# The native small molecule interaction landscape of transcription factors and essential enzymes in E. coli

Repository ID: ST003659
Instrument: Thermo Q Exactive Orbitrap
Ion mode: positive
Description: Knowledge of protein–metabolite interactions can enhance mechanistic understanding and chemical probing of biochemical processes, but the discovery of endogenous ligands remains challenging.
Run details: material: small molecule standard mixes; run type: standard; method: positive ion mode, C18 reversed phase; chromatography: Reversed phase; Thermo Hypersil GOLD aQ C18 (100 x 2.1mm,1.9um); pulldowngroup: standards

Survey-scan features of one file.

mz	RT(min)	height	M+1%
336.875	2.54	3.1e4	-
164.970	2.54	2.9e4	-
173.961	2.55	2.8e5	-
451.952	2.55	1.9e5	-
298.910	2.55	1.7e5	-
165.051	2.55	1.4e5	-
170.990	2.55	1.2e5	-
250.923	2.55	9.3e4	-
457.896	2.55	8.9e4	-
256.841	2.55	7.7e4	-
519.241	2.55	6.7e4	-
202.895	2.55	5.9e4	-
234.883	2.55	5.8e4	-
268.859	2.55	5.7e4	-
174.900	2.55	5.4e4	-
378.814	2.55	5.1e4	-
190.944	2.55	4.7e4	-
426.799	2.55	4.5e4	-
267.871	2.55	4.0e4	-
358.862	2.55	4.0e4	-
180.843	2.55	3.9e4	-
347.817	2.55	3.9e4	-
290.890	2.55	3.7e4	-
286.959	2.55	3.2e4	-
190.872	2.57	3.7e5	-
365.092	2.57	3.0e5	-
364.834	2.57	3.0e5	-
244.867	2.57	2.6e5	-
333.075	2.57	1.5e5	-
222.899	2.57	1.5e5	-
154.065	2.57	1.4e5	-
247.862	2.57	1.3e5	-
199.021	2.57	1.0e5	-
266.959	2.57	9.9e4	-
220.932	2.57	8.1e4	-
236.834	2.57	7.6e4	-
291.896	2.57	7.0e4	-
178.872	2.57	5.8e4	-
374.823	2.57	5.3e4	-
188.877	2.57	4.9e4	-
